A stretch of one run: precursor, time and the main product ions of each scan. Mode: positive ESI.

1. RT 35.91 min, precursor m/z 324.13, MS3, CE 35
         M/Z    Rel. Int.
=========================
    226.2623          439
    242.2253          466
    259.8768         4023
    261.0029         1201
    285.2509          699
    286.3038          384
    291.6573         1863
    294.4274          385
    302.3666          657
    303.3887          913
    310.2096          364
    311.9063         1705
    317.9825        10000
    318.6076          501

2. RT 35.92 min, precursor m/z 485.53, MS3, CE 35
         M/Z    Rel. Int.
=========================
    175.0966          429
    379.2815          494
    379.9604         1765
    388.3106          521
    419.3714          422
    437.0213        10000
    438.0627          268
    442.0459          506
    452.2115          465
    455.3549          409
    467.3633          367
    468.0285          240
    476.6132         2356
    477.4964          433

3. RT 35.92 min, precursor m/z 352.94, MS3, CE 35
         M/Z    Rel. Int.
=========================
    214.2938          356
    217.0537         1631
    245.1099          701
    261.0649          347
    270.8928         2024
    288.2979          305
    295.5592          266
    296.2259          315
    303.4272         1168
    304.7701          303
    315.2663          555
    330.2849         6514
    330.8959         3054
    344.3419        10000

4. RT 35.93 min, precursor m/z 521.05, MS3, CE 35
         M/Z    Rel. Int.
=========================
    415.1691         1549
    415.8952          491
    423.9543          622
    437.0112          422
    452.3884          401
    455.2425          389
    463.7416          936
    467.6104          679
    472.5075        10000
    476.5640         1980
    485.5229         3145
    502.4588          521
    512.2349         2705
    513.0462          535

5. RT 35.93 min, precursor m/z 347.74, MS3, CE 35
         M/Z    Rel. Int.
=========================
    219.2687          795
    246.3494          497
    257.3328          803
    278.0731         1046
    286.8001         1132
    295.3420         9385
    300.6586         1082
    315.4113         2908
    317.9748         1129
    322.5828          605
    323.9587         4993
    328.0568          804
    335.9989         1366
    341.7570        10000

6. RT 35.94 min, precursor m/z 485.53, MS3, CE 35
         M/Z    Rel. Int.
=========================
    175.1548          612
    303.3493          394
    379.7266         3271
    388.5953          423
    393.5641          804
    419.8040          439
    428.7253          483
    436.7925        10000
    437.4854         3225
    452.3141          876
    455.5578          530
    458.6611          319
    467.3716          654
    476.5844         3606

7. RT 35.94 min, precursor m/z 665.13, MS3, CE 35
         M/Z    Rel. Int.
=========================
    261.1537          287
    261.9915          262
    379.9156          344
    436.9476          652
    476.3990          375
    485.3326        10000
    486.0876         2888
    534.7929         1085
    535.4840          562
    656.4158          265

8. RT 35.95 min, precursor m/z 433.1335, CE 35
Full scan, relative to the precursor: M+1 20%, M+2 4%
         M/Z    Rel. Int.
=========================
    126.8957        10000
    162.9307         2004
    253.0053          286
    270.7572         1595
    288.9484         2322
    306.8713         2057
    397.1200          338
    415.1074         1049

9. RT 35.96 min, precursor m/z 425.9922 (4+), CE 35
         M/Z    Rel. Int.
=========================
    324.0307         2603
    352.7857         2482
    353.3869         1141
    366.9002         2440
    436.9539          705
    476.5544          219
    485.5434        10000
    486.4129          555
    535.1709          760
    732.3771          587
    733.5108          349

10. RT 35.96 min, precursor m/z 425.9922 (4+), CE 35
         M/Z    Rel. Int.
=========================
    324.0680         2379
    352.9076         3225
    353.8715          229
    366.9001         2317
    436.9972          838
    476.6622          261
    485.5346        10000
    486.4441          856
    535.2109          529
    732.4836          495

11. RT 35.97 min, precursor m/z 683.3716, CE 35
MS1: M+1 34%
         M/Z    Rel. Int.
=========================
    337.2042          704
    355.2302          614
    409.3426          330
    426.2469          992
    436.2312         1625
    454.2468        10000
    533.1102          519
    539.4049          424
    550.3038         2964
    551.3972         4270
    568.3186         8804
    666.3969         1201

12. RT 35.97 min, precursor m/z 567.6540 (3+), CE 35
         M/Z    Rel. Int.
=========================
    485.5021        10000
    486.4956         1196
    520.4805          568
    535.1229         1458
    538.9046          804
    591.5425         1570
    665.1347         4878
    729.0287         1914
    729.6428         1213
    732.4420         2141
    733.4922          611
    802.8024          564
    872.5801          682
    969.6113         1182

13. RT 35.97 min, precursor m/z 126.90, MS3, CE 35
         M/Z    Rel. Int.
=========================
     99.0039        10000
    111.6840         1470

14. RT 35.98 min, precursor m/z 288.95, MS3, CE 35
         M/Z    Rel. Int.
=========================
    127.0533        10000
    153.9979         2688
    186.7655         2175
    252.8198         2271
    271.3757         3582
    285.6721         1372

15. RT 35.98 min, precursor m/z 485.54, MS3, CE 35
         M/Z    Rel. Int.
=========================
    175.0967          359
    379.7440         3425
    388.2663          765
    419.9779          372
    428.1225          487
    436.8279        10000
    437.5078         3242
    442.3009          532
    446.4947          497
    452.4049          517
    467.2809          530
    468.0147          386
    476.5837         4319
    477.5132          478

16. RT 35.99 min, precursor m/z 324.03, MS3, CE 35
         M/Z    Rel. Int.
=========================
    156.9739          315
    242.5237          813
    259.7610         4060
    270.5896          338
    275.4226          903
    291.5090          353
    294.4739          443
    295.4096          411
    300.2396          437
    301.4421          463
    303.1386         1643
    306.9448          752
    312.2506         1766
    318.0709        10000

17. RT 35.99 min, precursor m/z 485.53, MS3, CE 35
         M/Z    Rel. Int.
=========================
    175.1205          387
    379.5283         2220
    380.3972          912
    388.6546          532
    419.6006          561
    428.0985          753
    436.9980        10000
    442.0791          771
    452.3175          346
    455.3677          308
    467.5309          781
    468.4225          260
    476.6180         2142
    477.3160          218

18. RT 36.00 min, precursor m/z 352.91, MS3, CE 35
         M/Z    Rel. Int.
=========================
    217.0172          884
    218.3643          202
    245.2204          339
    246.9416          285
    251.3253          320
    261.1198          632
    270.5903          687
    271.3286          566
    303.5286          833
    330.4352        10000
    343.7414         1036
    344.5058         9829

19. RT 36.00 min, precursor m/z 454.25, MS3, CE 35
         M/Z    Rel. Int.
=========================
    224.1760          468
    337.1663         3584
    355.2791         1962
    408.2534          673
    409.2941         2462
    426.3750         4172
    436.3503        10000

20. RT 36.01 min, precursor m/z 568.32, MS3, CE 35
         M/Z    Rel. Int.
=========================
    337.1705          316
    367.1119          214
    385.2924          423
    426.4203          246
    436.3104         1389
    452.2253          551
    454.3704         1023
    506.3515          305
    523.2538          642
    532.2491          248
    533.3429         1478
    540.4711          731
    550.3537         9014
    551.3871        10000

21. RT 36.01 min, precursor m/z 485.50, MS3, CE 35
         M/Z    Rel. Int.
=========================
    175.0394          363
    379.5753         3225
    388.6371          500
    410.7312          255
    419.3893          372
    427.9368          512
    436.9502        10000
    452.4486          845
    455.3000          378
    459.1122          526
    467.3080          581
    468.1507          264
    476.6125         1843
    477.3964          273

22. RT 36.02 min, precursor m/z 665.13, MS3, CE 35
         M/Z    Rel. Int.
=========================
    261.0395          361
    360.0919          258
    379.5098          212
    437.2811          373
    476.6635          323
    485.4542        10000
    486.4821          281
    535.0804         1111

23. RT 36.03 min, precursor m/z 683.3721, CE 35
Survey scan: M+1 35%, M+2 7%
         M/Z    Rel. Int.
=========================
    337.1561          707
    355.2280          649
    381.3292          311
    409.2314          457
    426.2366          900
    436.3493         1848
    454.2375        10000
    533.3321          432
    539.4014          424
    550.3304         2864
    551.2980         4993
    568.3223         9595
    665.2343          209
    666.3888          872

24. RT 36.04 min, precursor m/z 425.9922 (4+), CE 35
         M/Z    Rel. Int.
=========================
    303.4708          220
    324.0219         2155
    352.9163         3665
    366.7306         1996
    367.4234          458
    401.5029          217
    436.8086          630
    437.4480          236
    476.6229          289
    485.5411        10000
    486.4734          698
    535.1694          610
    535.8969          206
    732.4432          302

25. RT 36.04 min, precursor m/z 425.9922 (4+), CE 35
         M/Z    Rel. Int.
=========================
    324.0449         2522
    352.9467         3826
    366.7819         2024
    367.4058          801
    401.4579          265
    415.3864          253
    436.8897          869
    476.5758          287
    485.5406        10000
    486.4697         1188
    535.1487          667
    536.0778          232
    732.4080          467
    733.5826          236

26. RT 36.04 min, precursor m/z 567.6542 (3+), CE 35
         M/Z    Rel. Int.
=========================
    485.5233        10000
    486.5464         1115
    520.4024          496
    535.1335         1990
    538.8917          811
    591.6648          965
    647.3538          417
    665.1634         4456
    729.2444         2607
    730.2526          468
    732.4444         2023
    733.5496          817
    872.5418          612
    969.6282          804

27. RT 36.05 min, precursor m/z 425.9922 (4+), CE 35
         M/Z    Rel. Int.
=========================
    324.0999         2593
    352.7717         2319
    353.4510         1268
    366.9493         2549
    367.7633          295
    415.3028          280
    436.9877          735
    476.5979          270
    485.5449        10000
    486.4719         1282
    535.1310          613
    732.4404          411
    733.5368          233

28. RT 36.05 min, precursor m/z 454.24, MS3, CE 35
         M/Z    Rel. Int.
=========================
    211.0915          200
    224.1348          961
    286.0345          222
    337.0679         3079
    355.2503         1995
    357.3877          334
    381.2398          241
    408.2014          621
    409.2745         2720
    426.2230         4902
    436.2303        10000

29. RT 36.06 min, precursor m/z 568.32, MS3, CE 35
         M/Z    Rel. Int.
=========================
    337.0620          294
    424.3174          294
    436.2189          953
    451.2473          233
    452.2571          253
    454.2687          815
    506.1609          309
    523.3817          745
    532.7605          226
    533.4349          600
    540.3105          820
    550.2990         7129
    551.3836        10000

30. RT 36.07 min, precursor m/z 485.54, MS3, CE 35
         M/Z    Rel. Int.
=========================
    175.1774          637
    371.0089          222
    379.5450         2444
    380.4312          742
    388.4781          380
    419.4903          969
    437.0489        10000
    437.9961          338
    441.7859          876
    452.0790          432
    455.3946          225
    467.5416          702
    476.7390         1914

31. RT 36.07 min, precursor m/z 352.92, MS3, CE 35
         M/Z    Rel. Int.
=========================
    165.1091          213
    217.1192          591
    245.0948          797
    261.1876          233
    270.9341         1914
    287.5421          223
    303.2513         1050
    330.4550         5562
    344.3384        10000

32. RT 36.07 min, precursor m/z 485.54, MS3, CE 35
         M/Z    Rel. Int.
=========================
    175.1069          415
    370.5797          294
    379.5459         2445
    380.4950          352
    388.3895          700
    419.2354          360
    419.8478          643
    436.8273        10000
    437.5654         2683
    442.0667          423
    452.4546          573
    467.4767          571
    476.6319         2268
    477.3502          582

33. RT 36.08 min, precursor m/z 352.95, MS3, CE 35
         M/Z    Rel. Int.
=========================
    120.0238          329
    165.0073          740
    214.2511          370
    217.0883         1079
    245.1017         1479
    260.9672          805
    270.7373         1838
    296.8995          325
    303.2690          797
    304.0894          395
    330.2431         9473
    330.9351         3250
    344.2289        10000
    344.8335         5444

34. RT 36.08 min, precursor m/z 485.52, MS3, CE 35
         M/Z    Rel. Int.
=========================
    175.0765          360
    379.6025         1753
    380.6335          919
    388.4046          492
    419.4662          814
    436.9223        10000
    438.1097          518
    441.8190         1213
    467.5816          372
    468.7427          207
    470.4220          255
    476.5738         2734
    477.3809         1229

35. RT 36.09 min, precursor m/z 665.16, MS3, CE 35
         M/Z    Rel. Int.
=========================
    261.0462          591
    315.0753          207
    485.4747        10000
    486.4319          250
    535.0914         1768
    655.9276          247

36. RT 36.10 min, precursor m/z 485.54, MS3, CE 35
         M/Z    Rel. Int.
=========================
    175.1193          581
    379.5166         3003
    380.3047          662
    388.4048          408
    393.5050          484
    419.4595          804
    428.1646          906
    436.9716        10000
    437.9304         1761
    442.2097          553
    452.2644          623
    467.4766          400
    476.5956         2372
    477.4373          622

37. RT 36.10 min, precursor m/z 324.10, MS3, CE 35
         M/Z    Rel. Int.
=========================
    175.1879          813
    222.4082          491
    225.9004          349
    233.3322          471
    233.9735         1528
    256.2820          344
    259.7956         7173
    261.0671         1080
    291.6671         1931
    297.0049          349
    300.1265         1619
    303.4057         2593
    312.3306         2673
    318.1416        10000

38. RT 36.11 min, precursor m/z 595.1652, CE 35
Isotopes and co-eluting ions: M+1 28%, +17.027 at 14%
         M/Z    Rel. Int.
=========================
    271.1473        10000
    433.0972         6895

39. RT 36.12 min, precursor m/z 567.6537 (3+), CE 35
         M/Z    Rel. Int.
=========================
    476.9052          627
    485.4759        10000
    486.4896         1605
    520.3703          511
    535.1569         1877
    538.8970          851
    591.5907         1068
    664.8731         2476
    665.5701         2827
    729.2618         2444
    730.2310          888
    732.4664         1687
    733.5687          950
    969.5959         1014

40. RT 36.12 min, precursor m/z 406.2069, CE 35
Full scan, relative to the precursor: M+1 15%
         M/Z    Rel. Int.
=========================
    130.9770          387
    145.1239          228
    191.2323          417
    209.0595        10000
    213.2361          443
    226.9535         1532
    240.1617          240
    244.0489          316
    362.2934          291
    367.3606          230
    378.2520          206
    388.1197          966
    389.2755          289

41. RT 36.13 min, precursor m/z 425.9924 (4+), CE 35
         M/Z    Rel. Int.
=========================
    323.9892         2566
    352.9502         2905
    353.7683          280
    366.9181         2688
    415.4455          323
    436.8448          507
    476.7557          219
    485.5360        10000
    486.4112          840
    487.0697          262
    535.0782          429
    535.8248          337
    732.4487          370

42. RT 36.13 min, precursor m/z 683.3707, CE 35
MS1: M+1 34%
         M/Z    Rel. Int.
=========================
    337.1528          947
    436.2354         1069
    454.2996        10000
    455.2540         4253
    534.4410          618
    539.3544          613
    550.3790         2549
    551.3071         4568
    552.3429         2725
    568.3373         7544
    569.3237         5146
    647.1196          714
    660.1293          548
    666.4023          681

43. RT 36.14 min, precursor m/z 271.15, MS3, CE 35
         M/Z    Rel. Int.
=========================
    145.0602         1097
    148.8849         2827
    152.9986        10000
    158.9723         2144
    173.3206          422
    182.9216          948
    186.9280          335
    201.1590          960
    202.9093          580
    215.1472         7969
    225.0865         1641
    227.2448          245
    243.0624         7729
    253.1147         6235

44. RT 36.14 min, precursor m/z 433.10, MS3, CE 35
         M/Z    Rel. Int.
=========================
    271.0860        10000

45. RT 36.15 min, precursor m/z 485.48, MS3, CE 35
         M/Z    Rel. Int.
=========================
    175.2121          569
    278.3787          895
    323.4069          380
    353.9112          740
    379.8500         3562
    380.5152          417
    388.9541          690
    419.3265         1226
    436.8739        10000
    437.9148          938
    449.2850          771
    452.4227          553
    456.1128          609
    477.1977         3396

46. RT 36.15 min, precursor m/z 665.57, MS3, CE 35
         M/Z    Rel. Int.
=========================
    261.2290          389
    436.7962          319
    485.5148        10000
    486.5109          441
    534.9203         1353
    535.9619          280
    656.5464          206

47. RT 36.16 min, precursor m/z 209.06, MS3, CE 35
         M/Z    Rel. Int.
=========================
    130.9472         1630
    134.9638          729
    144.9868         1182
    147.1960          283
    148.9051         1039
    152.9442          434
    159.6974          362
    163.0586         1437
    181.4830          676
    191.1236        10000

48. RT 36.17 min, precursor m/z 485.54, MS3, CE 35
         M/Z    Rel. Int.
=========================
    175.1787          326
    226.0137          236
    370.5539          460
    379.7163         2578
    419.3450          274
    428.3401          605
    437.0164        10000
    438.0099          575
    442.6527          257
    447.0003          240
    452.3131          487
    455.4505          426
    476.5185         2668
    477.3033          489

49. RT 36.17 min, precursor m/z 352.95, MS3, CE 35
         M/Z    Rel. Int.
=========================
    216.9846          944
    245.1975         2001
    246.1269          252
    251.0927          241
    261.1337          311
    270.8658         2222
    303.0911          526
    315.1003          466
    321.7404          216
    330.2939         7900
    330.8973         2715
    344.3687        10000
    345.3763          508

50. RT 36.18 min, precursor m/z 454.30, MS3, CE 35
         M/Z    Rel. Int.
=========================
    195.7842          306
    210.7510          396
    224.2330          593
    243.9348          709
    337.0615         2109
    355.1819         1014
    381.4356          277
    409.3309          941
    426.2163         2150
    436.2842        10000

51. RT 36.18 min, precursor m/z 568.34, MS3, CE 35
         M/Z    Rel. Int.
=========================
    240.0187          290
    242.1149          352
    308.8188          634
    327.2077          765
    337.5053          634
    424.4874          754
    436.4344         1869
    452.5103          709
    454.3676         1212
    504.8737          595
    523.4620          446
    540.3100         1580
    550.4514        10000
    551.2082         5347

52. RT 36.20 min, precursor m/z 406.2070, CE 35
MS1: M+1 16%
         M/Z    Rel. Int.
=========================
    131.1682          778
    149.0151          294
    191.0860          474
    209.1252        10000
    370.7361          309
    388.2853          521

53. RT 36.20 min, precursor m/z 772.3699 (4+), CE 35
         M/Z    Rel. Int.
=========================
    739.9455         1458
    761.7247         1394
    943.8002         3716
    980.7153         1344
    986.1378         1666
    986.8444         2795
    992.1567         6113
    993.0693         3860
   1414.5575         1194
   1922.7644         3555
   1931.6156         1255
   1960.5916         9209
   1963.4857         1327
   1983.6835        10000

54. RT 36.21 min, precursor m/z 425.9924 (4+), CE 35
         M/Z    Rel. Int.
=========================
    317.6000          220
    324.0639         2278
    352.9460         4021
    353.9334          361
    366.8999         3259
    415.6082          271
    437.0517          888
    476.6872          217
    485.5524        10000
    486.4139         1138
    535.2522          577
    535.9025          263
    732.5003          532
    733.6107          236

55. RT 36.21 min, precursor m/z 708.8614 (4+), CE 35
         M/Z    Rel. Int.
=========================
    504.4920         1255
    620.3214          714
    650.9630          618
    652.3297         1376
    674.6048          440
    756.0066          812
    756.6188          553
    793.3862         2098
    852.6821          815
    869.3600        10000
   1954.5931          519
   1956.3256          405
   1990.4304         3347
   1992.4886          588

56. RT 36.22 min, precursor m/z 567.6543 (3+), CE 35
         M/Z    Rel. Int.
=========================
    485.5472        10000
    486.5931         2285
    520.3281          804
    535.2031         1802
    538.5866          707
    591.3611          832
    592.1087          795
    664.9023         3196
    665.6071         1980
    729.2217         2764
    732.4654         2489
    733.4366         1229
    872.5891          951
    970.6799          790

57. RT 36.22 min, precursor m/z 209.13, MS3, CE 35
         M/Z    Rel. Int.
=========================
     68.9743          222
    118.9335          342
    120.9811         1007
    130.9958         4463
    141.1010          563
    145.0801         1110
    149.2334          934
    153.0858          795
    162.9751         2103
    164.9686         2302
    167.2253          646
    172.6242          380
    191.0252        10000

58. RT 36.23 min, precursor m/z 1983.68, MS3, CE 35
         M/Z    Rel. Int.
=========================
   1853.2454         1169
   1874.9187         1375
   1880.5811         6685
   1886.6824         7861
   1892.3440         4661
   1899.4507         1760
   1901.7222         2544
   1922.6233         1890
   1925.2415         1203
   1930.4221         1516
   1953.6982        10000
   1969.2617         9966
   1973.8025         7505
   1982.1108         1689

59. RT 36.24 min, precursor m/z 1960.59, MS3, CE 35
         M/Z    Rel. Int.
=========================
   1834.6443         4780
   1849.9258         1327
   1860.5454         1026
   1866.1860          891
   1903.1770          790
   1906.0872         2737
   1914.1992        10000
   1918.3342          695
   1925.3005         1328
   1931.2190          510
   1933.3767          619
   1946.8389         5215
   1954.0881          376
   1959.0422         7866

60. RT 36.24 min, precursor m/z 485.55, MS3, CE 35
         M/Z    Rel. Int.
=========================
    175.0690          667
    371.4516          271
    379.5631         1879
    380.5494          454
    388.6818          367
    419.2269          780
    428.4815          367
    436.9868        10000
    437.8445          945
    441.7272          614
    452.2567          486
    467.4688          857
    476.4363         1225
    477.2769          994

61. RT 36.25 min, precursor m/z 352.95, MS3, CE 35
         M/Z    Rel. Int.
=========================
    217.2127         2196
    218.0249          270
    244.9318          988
    261.0785          792
    261.9763          249
    270.8279         2163
    281.4796          288
    287.3266          320
    304.1500          398
    317.4064          568
    324.9321          358
    330.4261         6772
    344.2584        10000
    344.9140         4531

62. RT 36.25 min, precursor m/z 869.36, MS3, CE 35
         M/Z    Rel. Int.
=========================
    520.5049          282
    755.6885          221
    756.5359          217
    787.3445         2062
    793.3743        10000
    794.4883          441
    849.2945          235

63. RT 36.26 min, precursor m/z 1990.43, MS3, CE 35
         M/Z    Rel. Int.
=========================
   1840.8291         1192
   1886.1897         1212
   1920.8867         2902
   1942.6089         2290
   1952.8010         2565
   1954.1919         7781
   1957.9277         4198
   1963.4036         1307
   1965.9587         2099
   1968.5498         1362
   1969.9246         3620
   1980.7417         4507
   1983.7302         5234
   1986.5764        10000

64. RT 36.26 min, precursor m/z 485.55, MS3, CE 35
         M/Z    Rel. Int.
=========================
    379.3463         1131
    380.0094          518
    388.9933          433
    407.1511          307
    419.4712          755
    428.0417          318
    428.9142          342
    436.9757        10000
    437.9539         1158
    441.0842          317
    467.3513          657
    470.3570          341
    476.3070         2615
    477.0789          789

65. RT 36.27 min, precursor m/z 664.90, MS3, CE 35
         M/Z    Rel. Int.
=========================
    233.1229          265
    324.1384          368
    360.1194          283
    485.5015        10000
    487.9163          212
    535.2299         1516
    539.1401          235

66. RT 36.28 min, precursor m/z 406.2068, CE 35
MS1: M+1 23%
         M/Z    Rel. Int.
=========================
    130.9077          259
    191.1341          516
    209.1209        10000
    226.9630         2422
    387.7520          408

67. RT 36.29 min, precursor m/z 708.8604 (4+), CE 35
         M/Z    Rel. Int.
=========================
    456.2010          323
    504.4559         1887
    620.2921          739
    647.8994          334
    651.0891          773
    652.3366         2015
    674.5259          597
    756.1830         2158
    793.3914         3049
    863.3547          610
    869.3320        10000
    870.0572          670
    929.7891          742
   1996.2662          463

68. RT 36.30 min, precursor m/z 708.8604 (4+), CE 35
         M/Z    Rel. Int.
=========================
    456.3539          309
    504.5530         1969
    620.2486          592
    622.4880          438
    647.8701          433
    651.1148          770
    652.4005         1978
    653.4186          449
    756.2052         1948
    793.4617         2646
    869.4700        10000
    929.8553          641
   1986.5510          898
   1993.6615          301

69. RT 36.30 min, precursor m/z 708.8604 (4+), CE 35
         M/Z    Rel. Int.
=========================
    504.4330         2122
    620.1893          428
    622.3051          382
    647.7093          432
    651.0898          671
    652.2330         2046
    756.2297         1523
    793.3204         2283
    869.2912        10000
    870.2812          438
    929.7828          615
   1189.4857          336
   1961.6726          391
   1991.1293          484

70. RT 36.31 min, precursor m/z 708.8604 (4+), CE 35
         M/Z    Rel. Int.
=========================
    456.3042          570
    504.5817         1631
    620.3717          756
    651.1288          746
    652.4843         3010
    756.3142         2686
    787.4041          596
    793.1116         1196
    793.7579         2842
    869.4003        10000
    870.0386         4153
    929.8129          599
   1966.4812          592
   1993.0231          908

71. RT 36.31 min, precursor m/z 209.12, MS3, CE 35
         M/Z    Rel. Int.
=========================
     93.0079          289
    104.9737          345
    107.0991          698
    121.0493         1017
    130.9976         4387
    135.0855          330
    145.1369          765
    147.2608          210
    149.1307         3254
    163.0584         1685
    165.0689         2181
    166.9147         1677
    177.1310          997
    191.1366        10000

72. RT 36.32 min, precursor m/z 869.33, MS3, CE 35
         M/Z    Rel. Int.
=========================
    735.7565          204
    743.7725          535
    778.5254          214
    781.4739          359
    787.2343         1196
    793.3466        10000
    794.4940          212
    830.9548          233
    837.1918          324

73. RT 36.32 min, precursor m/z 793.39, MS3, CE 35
         M/Z    Rel. Int.
=========================
    295.4172         3472
    474.4336         2546
    502.4127         3264
    520.2699         1852
    650.0768         3389
    668.6845         5283
    731.9537         3406
    737.5595         2419
    749.9509         3545
    755.5652        10000
    756.5440         4402
    764.5442         4175
    773.3158         1960
    781.2755         4111

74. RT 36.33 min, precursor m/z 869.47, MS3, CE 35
         M/Z    Rel. Int.
=========================
    749.5871          265
    756.7050          225
    787.3707         1185
    788.0023          495
    793.4494        10000
    837.1923          457

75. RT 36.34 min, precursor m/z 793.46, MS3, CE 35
         M/Z    Rel. Int.
=========================
    431.6464         4807
    466.1303         1630
    520.2673         2703
    620.9767         1801
    721.7880         2893
    735.9167         2166
    742.3763         1609
    743.9072         6216
    747.8929         2888
    754.8141         1865
    755.9993        10000
    772.3369         1781
    778.5626         2993
    781.8051         3953

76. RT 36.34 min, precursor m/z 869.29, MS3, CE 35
         M/Z    Rel. Int.
=========================
    523.5432          218
    743.7145          205
    756.0695          431
    787.3583         1321
    793.3196        10000
    801.6387          201
    819.6255          290
    837.0507          299
    854.9229          572

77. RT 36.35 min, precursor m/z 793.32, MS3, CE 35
         M/Z    Rel. Int.
=========================
    357.4209         1488
    469.6696         4282
    502.2031         9185
    520.2485          878
    579.3663         1224
    594.5974         2910
    641.8481         3447
    736.1024         6514
    737.8110         7036
    749.9410         4958
    752.3999         1545
    757.7193         3972
    772.6278         5649
    781.6595        10000

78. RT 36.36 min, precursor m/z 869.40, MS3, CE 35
         M/Z    Rel. Int.
=========================
    749.7135          208
    756.2534          404
    787.3017          677
    788.1500          231
    793.5164        10000
    837.2861          225

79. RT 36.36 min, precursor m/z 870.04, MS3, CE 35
         M/Z    Rel. Int.
=========================
    755.8897          243
    787.3681         1013
    788.0083          273
    793.5123        10000
    819.7271          208
    837.4921          313

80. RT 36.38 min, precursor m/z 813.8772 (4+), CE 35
         M/Z    Rel. Int.
=========================
    789.5614         1989
    803.0956         1412
    990.4525         2625
   1018.1074         1914
   1023.7654         6812
   1024.3893        10000
   1028.5403         1476
   1037.1812         1329
   1043.0206         1600
   1047.4456         1646
   1048.1215         1733
   1052.5320         4131
   1944.0170         2786
   1968.0388         2028

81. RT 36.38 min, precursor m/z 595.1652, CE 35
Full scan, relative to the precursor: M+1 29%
         M/Z    Rel. Int.
=========================
    271.0698        10000
    433.0228         6870

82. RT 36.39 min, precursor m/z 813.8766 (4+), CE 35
         M/Z    Rel. Int.
=========================
    768.2665         1152
    789.5187         1216
    802.8273         1162
    942.1335         1287
    971.1121         1936
   1023.4307         3716
   1024.0787        10000
   1028.3396         1455
   1036.5266         1344
   1047.3680         2986
   1052.5558         2620
   1914.0007         1322
   1949.6790         1587
   1953.1653         1188

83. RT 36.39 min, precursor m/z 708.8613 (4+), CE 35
         M/Z    Rel. Int.
=========================
    504.5248         2233
    620.3031         1093
    651.0207          704
    652.3727         2439
    756.1254         1045
    756.8010          671
    793.3114         2009
    863.2124          606
    869.4291        10000
   1954.4363          873
   1958.2355         1372
   1965.2721          757
   1992.3204         3196
   1993.1832         2091

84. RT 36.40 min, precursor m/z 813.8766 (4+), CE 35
         M/Z    Rel. Int.
=========================
    768.2122         1412
    789.5948         1355
    803.6046         1221
    971.2171         2255
    990.5742         1482
   1018.0971         1542
   1023.6607         8345
   1024.4297        10000
   1028.7000         1584
   1036.5913         1272
   1046.9375         1774
   1047.8782         2625
   1052.5244         6309
   1932.5873         1967

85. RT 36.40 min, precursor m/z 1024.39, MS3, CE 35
         M/Z    Rel. Int.
=========================
    892.9890         3899
    893.7979         6143
    905.2798         4148
    938.0414         4094
    942.9497         7471
    956.1267        10000
    958.0260         3914
    962.7885         5449
    964.2972         4495
    985.8196         6689
    991.4899         3992
   1000.0662         3916
   1002.8748         5264
   1009.2805         4478

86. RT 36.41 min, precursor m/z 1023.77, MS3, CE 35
         M/Z    Rel. Int.
=========================
    885.0660         5454
    885.8279         3857
    898.6110         6396
    904.5273         4951
    917.9098         4500
    933.2021        10000
    941.9474         6665
    952.5811         7124
    961.4210         4702
    962.2255         4351
    973.8533         7544
    989.4025         4602
    991.0918         7676
   1006.5728         6255

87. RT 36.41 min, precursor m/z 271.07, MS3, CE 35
         M/Z    Rel. Int.
=========================
    145.1035         1558
    148.9540         3394
    153.0112         6230
    159.2380         1754
    175.0258         1274
    180.7383          667
    186.8984         1053
    215.0652        10000
    225.1452         3806
    243.1865         8120
    253.1751         8628

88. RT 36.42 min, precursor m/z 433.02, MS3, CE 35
         M/Z    Rel. Int.
=========================
    271.0842        10000

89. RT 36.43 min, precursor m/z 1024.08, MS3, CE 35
         M/Z    Rel. Int.
=========================
    868.8712         6523
    908.1342         9380
    915.2533         4878
    943.0796         5874
    955.6248         9150
    956.9459         6357
    960.3459         6328
    961.8950        10000
    986.9280         4929
    994.3910         7642
   1001.9103         5059
   1003.0258         4895
   1011.9946         5225
   1012.7887         6660

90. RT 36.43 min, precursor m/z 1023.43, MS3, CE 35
         M/Z    Rel. Int.
=========================
    897.7834         3542
    902.5372         3179
    913.5245         3486
    942.2124         4011
    952.6228         3428
    961.9468        10000
    966.2498         6738
    984.8547         3525
    990.2340         5869
    994.3645         2930
   1000.0748         4263
   1008.2661         3252
   1009.0551         3862
   1011.8665         7651

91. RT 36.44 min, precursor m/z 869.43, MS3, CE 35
         M/Z    Rel. Int.
=========================
    269.1858          206
    277.2416          206
    502.2784          380
    755.9901          357
    772.5318          278
    781.7934          451
    787.3406         1187
    793.3072        10000
    793.9796         1359
    836.9647          259

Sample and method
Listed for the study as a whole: food metagenome, blank sample
Acquired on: LTQ-FT (Thermo Fisher Scientific)
Sample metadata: food: Tofu; organism: food metagenome
Project: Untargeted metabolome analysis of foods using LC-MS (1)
